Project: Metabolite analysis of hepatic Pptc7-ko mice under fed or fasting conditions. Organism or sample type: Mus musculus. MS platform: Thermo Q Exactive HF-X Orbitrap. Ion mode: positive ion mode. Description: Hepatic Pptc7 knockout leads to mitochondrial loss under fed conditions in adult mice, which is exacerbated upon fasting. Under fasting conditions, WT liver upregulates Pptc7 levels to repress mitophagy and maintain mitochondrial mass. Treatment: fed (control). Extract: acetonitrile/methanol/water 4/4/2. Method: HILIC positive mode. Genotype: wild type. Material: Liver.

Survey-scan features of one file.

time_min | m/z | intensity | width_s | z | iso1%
0.61 | 724.5269 | 5.2e5 | 9 | - | -
0.61 | 137.0709 | 3.5e5 | 12 | - | -
0.61 | 320.2567 | 3.1e5 | 10 | - | -
0.62 | 836.5443 | 2.7e6 | 8 | 1 | 54
0.62 | 349.1831 | 2.4e6 | 4 | 1 | 17
0.62 | 337.1045 | 1.8e6 | 5 | 1 | 17
0.62 | 814.5338 | 1.2e6 | 7 | - | -
0.62 | 395.1676 | 1.1e6 | 4 | - | -
0.62 | 808.5152 | 9.3e5 | 14 | - | -
0.62 | 696.4371 | 7.3e5 | 5 | - | -
0.62 | 366.1605 | 6.3e5 | 5 | - | -
0.62 | 295.0262 | 5.9e5 | 4 | - | -
0.62 | 881.5135 | 5.4e5 | 3 | - | -
0.62 | 813.5486 | 4.2e5 | 7 | - | -
0.62 | 309.9969 | 3.9e5 | 5 | - | -
0.62 | 296.0185 | 3.8e5 | 4 | - | -
0.62 | 816.5485 | 3.5e5 | 6 | - | -
0.62 | 481.2195 | 3.0e5 | 6 | - | -
0.62 | 403.1338 | 3.0e5 | 3 | - | -
0.62 | 867.3720 | 2.7e5 | 8 | - | -
0.62 | 795.5698 | 2.6e5 | 3 | - | -
0.63 | 304.2845 | 2.8e6 | 3 | 1 | 22
0.63 | 277.1046 | 2.7e6 | 5 | 1 | 11
0.63 | 762.5055 | 2.5e6 | 30 | 1 | 53
0.63 | 318.3001 | 2.4e6 | 5 | 1 | 20
0.63 | 560.2628 | 1.4e6 | 4 | 1 | 36
0.63 | 248.0388 | 1.4e6 | 5 | - | -
0.63 | 272.0925 | 1.1e6 | 7 | - | -
0.63 | 268.9983 | 9.4e5 | 4 | - | -
0.63 | 233.0785 | 9.0e5 | 5 | - | -
0.63 | 619.2720 | 7.6e5 | 4 | - | -
0.63 | 457.1814 | 7.4e5 | 6 | - | -
0.63 | 735.3351 | 7.1e5 | 4 | 1 | 58
0.63 | 260.1290 | 6.9e5 | 4 | - | -
0.63 | 646.2658 | 6.1e5 | 3 | - | -
0.63 | 265.1885 | 6.0e5 | 5 | - | -
0.63 | 383.1441 | 4.6e5 | 5 | - | -
0.63 | 830.4951 | 3.7e5 | 9 | - | -
0.63 | 362.3261 | 3.3e5 | 7 | - | -
0.63 | 360.3622 | 2.9e5 | 11 | - | -
0.64 | 332.3309 | 2.3e6 | 8 | - | -
0.64 | 186.9953 | 2.0e6 | 5 | - | -
0.64 | 812.5143 | 1.2e6 | 7 | 1 | 53
0.64 | 316.2117 | 1.2e6 | 6 | - | -
0.64 | 284.2004 | 1.0e6 | 3 | - | -
0.64 | 858.5250 | 1.0e6 | 4 | 1 | 61
0.64 | 218.1079 | 9.5e5 | 5 | - | -
0.64 | 346.3314 | 7.9e5 | 5 | - | -
0.64 | 121.0319 | 7.6e5 | 9 | - | -
0.64 | 104.1074 | 7.5e5 | 12 | - | -
0.64 | 196.1260 | 7.5e5 | 5 | - | -
0.64 | 376.3184 | 7.0e5 | 4 | - | -
0.64 | 307.2355 | 6.9e5 | 5 | - | -
0.64 | 209.1260 | 6.3e5 | 5 | - | -
0.64 | 852.4010 | 5.2e5 | 5 | - | -
0.64 | 390.2980 | 5.1e5 | 4 | - | -
0.64 | 802.4772 | 4.6e5 | 11 | - | -
0.64 | 288.0695 | 4.4e5 | 6 | - | -
0.64 | 293.1527 | 4.4e5 | 4 | - | -
0.64 | 284.9723 | 4.3e5 | 5 | - | -
0.64 | 272.2946 | 3.7e5 | 7 | - | -
0.64 | 286.2375 | 3.4e5 | 3 | - | -
0.64 | 760.4874 | 3.4e5 | 7 | - | -
0.64 | 558.2469 | 3.4e5 | 4 | - | -
0.64 | 810.5018 | 3.4e5 | 10 | - | -
0.64 | 782.5686 | 3.4e5 | 4 | - | -
0.64 | 270.3155 | 3.2e5 | 6 | - | -
0.64 | 276.0876 | 3.0e5 | 4 | - | -
0.64 | 141.1021 | 2.7e5 | 14 | - | -
0.64 | 806.5045 | 2.7e5 | 8 | - | -
0.65 | 553.2560 | 3.1e6 | 7 | 1 | 41
0.65 | 788.5188 | 2.4e6 | 12 | 1 | 45
0.65 | 199.9990 | 2.3e6 | 6 | - | -
0.65 | 181.0285 | 2.0e6 | 5 | - | -
0.65 | 165.0509 | 1.2e6 | 5 | - | -
0.65 | 589.3274 | 8.5e5 | 8 | 1 | 30
0.65 | 784.4835 | 5.7e5 | 5 | - | -
0.65 | 320.1501 | 5.4e5 | 10 | - | -
0.65 | 834.5273 | 5.0e5 | 6 | - | -
0.65 | 338.0489 | 4.5e5 | 5 | - | -
0.65 | 471.3064 | 4.5e5 | 2 | - | -
0.65 | 222.0548 | 4.2e5 | 4 | - | -
0.65 | 168.1230 | 4.1e5 | 5 | - | -
0.65 | 421.1968 | 3.3e5 | 10 | - | -
0.65 | 303.3087 | 2.7e5 | 4 | - | -
0.66 | 199.9908 | 8.0e5 | 8 | - | -
0.66 | 199.0012 | 7.1e5 | 4 | - | -
0.66 | 815.5386 | 4.6e5 | 8 | - | -
0.66 | 243.1203 | 3.7e5 | 4 | - | -
0.66 | 200.9965 | 3.3e5 | 4 | - | -
0.66 | 459.1781 | 2.5e5 | 21 | - | -
0.66 | 146.0188 | 3.4e6 | 10 | - | -
0.66 | 787.5076 | 2.9e6 | 23 | - | -
0.66 | 114.0665 | 1.3e6 | 5 | - | -
0.66 | 120.9664 | 1.1e6 | 55 | - | -
0.66 | 136.9401 | 8.3e5 | 55 | - | -
0.66 | 319.9630 | 6.4e5 | 4 | - | -
0.66 | 202.9692 | 5.9e5 | 16 | - | -
0.66 | 422.3206 | 5.6e5 | 9 | - | -
0.66 | 316.2845 | 3.1e5 | 11 | - | -
0.66 | 576.3321 | 2.6e5 | 8 | - | -
0.67 | 420.0290 | 3.0e5 | 3 | - | -
0.68 | 143.0814 | 2.9e6 | 4 | - | -
0.68 | 122.9660 | 2.4e6 | 5 | - | -
0.68 | 164.0739 | 1.2e6 | 5 | - | -
0.68 | 218.9432 | 2.6e5 | 47 | - | -
0.68 | 335.9371 | 2.6e5 | 4 | - | -
0.69 | 653.3218 | 1.2e6 | 8 | 1 | 38
0.69 | 708.5117 | 1.1e6 | 8 | - | -
0.69 | 712.3007 | 8.0e5 | 8 | 1 | 43
0.69 | 158.9640 | 6.9e5 | 8 | - | -
0.69 | 74.0607 | 3.6e5 | 13 | - | -
0.69 | 638.3471 | 3.6e5 | 10 | - | -
0.69 | 137.0652 | 2.8e5 | 19 | - | -
0.69 | 666.4630 | 2.7e5 | 17 | - | -
0.70 | 124.0869 | 2.2e6 | 17 | 1 | 11
0.70 | 446.2536 | 1.7e6 | 9 | 1 | 32
0.70 | 122.9688 | 1.1e6 | 7 | - | -
0.70 | 299.1006 | 6.4e5 | 10 | - | -
0.70 | 480.2447 | 3.9e5 | 9 | - | -
0.70 | 449.3485 | 3.3e5 | 8 | - | -
0.70 | 123.7547 | 2.5e5 | 6 | - | -
0.71 | 114.0665 | 2.0e6 | 6 | - | -
0.71 | 123.3905 | 1.2e6 | 5 | - | -
0.71 | 122.7219 | 1.2e6 | 5 | - | -
0.71 | 467.0888 | 4.6e5 | 3 | - | -
0.71 | 550.2660 | 4.3e5 | 8 | - | -
0.71 | 367.0221 | 3.7e5 | 2 | - | -
0.71 | 174.9380 | 3.3e5 | 6 | - | -
0.71 | 237.1232 | 2.9e5 | 4 | - | -
0.71 | 282.2791 | 2.9e5 | 13 | - | -
0.73 | 79.9903 | 1.5e6 | 10 | - | -
0.74 | 298.1683 | 9.0e5 | 14 | - | -
0.74 | 407.3016 | 8.6e5 | 13 | - | -
0.74 | 139.0865 | 6.7e5 | 7 | - | -
0.74 | 498.3072 | 6.5e5 | 9 | 1 | 37
0.74 | 694.4950 | 5.3e5 | 7 | 1 | 40
0.74 | 528.2705 | 4.5e5 | 14 | - | -
0.74 | 709.5150 | 3.9e5 | 8 | - | -
0.74 | 300.7004 | 3.7e5 | 3 | - | -
0.74 | 314.1088 | 3.0e5 | 6 | - | -
0.74 | 257.2668 | 2.5e5 | 8 | - | -
0.75 | 599.3903 | 1.1e6 | 4 | 1 | 33
0.75 | 225.1333 | 5.6e5 | 15 | - | -
0.75 | 266.0879 | 2.8e5 | 5 | - | -
0.76 | 146.1175 | 1.9e6 | 4 | - | -
0.76 | 96.0448 | 4.1e5 | 18 | - | -
0.76 | 338.0488 | 2.7e5 | 8 | - | -
0.77 | 259.2016 | 5.3e5 | 3 | - | -
0.77 | 132.1020 | 4.9e5 | 5 | - | -
0.77 | 288.0693 | 4.0e5 | 5 | - | -
0.77 | 184.0605 | 3.8e5 | 5 | - | -
0.77 | 255.0651 | 3.7e5 | 4 | - | -
0.78 | 272.0408 | 3.3e6 | 5 | - | -
0.78 | 247.1151 | 2.2e6 | 16 | 1 | 11
0.78 | 309.9968 | 3.6e5 | 4 | - | -
0.78 | 198.0617 | 2.9e5 | 5 | - | -
0.78 | 385.2733 | 2.6e5 | 10 | - | -
0.78 | 274.0366 | 2.5e5 | 4 | - | -
0.80 | 219.1129 | 9.8e5 | 3 | - | -
0.80 | 202.0859 | 3.8e5 | 4 | - | -
0.81 | 163.0866 | 4.9e5 | 3 | - | -
0.81 | 253.1214 | 4.5e5 | 4 | - | -
0.81 | 428.3884 | 3.9e5 | 4 | - | -
0.81 | 519.3061 | 2.9e5 | 2 | - | -
0.82 | 245.1859 | 1.8e6 | 3 | - | -
0.82 | 200.0892 | 9.2e5 | 11 | - | -
0.82 | 722.5092 | 6.2e5 | 13 | - | -
0.82 | 726.4618 | 4.9e5 | 11 | 1 | 53
0.82 | 460.3785 | 3.9e5 | 3 | - | -
0.83 | 620.4379 | 2.8e5 | 2 | - | -
0.83 | 302.2688 | 2.7e5 | 5 | - | -
0.84 | 272.0924 | 2.2e6 | 5 | 1 | 11
0.84 | 233.0785 | 8.4e5 | 4 | - | -
0.84 | 610.3006 | 4.0e5 | 3 | - | -
0.84 | 136.0757 | 2.9e5 | 4 | - | -
0.85 | 196.0968 | 2.5e6 | 5 | 1 | 15
0.85 | 250.1104 | 1.4e6 | 4 | - | -
0.85 | 80.0501 | 1.2e6 | 15 | - | -
0.85 | 212.1490 | 6.8e5 | 5 | - | -
0.85 | 446.3625 | 3.9e5 | 3 | - | -
0.86 | 248.0386 | 2.2e6 | 5 | - | -
0.86 | 226.0565 | 1.7e6 | 4 | - | -
0.86 | 721.5064 | 1.0e6 | 15 | - | -
0.86 | 708.5112 | 8.7e5 | 5 | - | -
0.86 | 223.1415 | 8.6e5 | 4 | - | -
0.86 | 125.0708 | 6.7e5 | 9 | - | -
0.86 | 201.1597 | 4.2e5 | 3 | - | -
0.86 | 339.2890 | 3.0e5 | 5 | - | -
0.86 | 177.1121 | 2.9e5 | 7 | - | -
0.86 | 136.0392 | 2.7e5 | 10 | - | -
0.87 | 138.0913 | 2.5e6 | 6 | - | -
0.87 | 162.1123 | 4.8e5 | 7 | - | -
0.88 | 277.1046 | 2.5e6 | 4 | 1 | 12
0.88 | 168.1230 | 3.7e5 | 4 | - | -
0.88 | 198.1335 | 3.5e5 | 3 | - | -
0.88 | 189.0522 | 2.8e5 | 3 | - | -
0.88 | 227.1753 | 2.6e5 | 17 | - | -
0.89 | 80.0501 | 2.0e6 | 3 | - | -
0.89 | 123.3903 | 1.5e6 | 3 | - | -
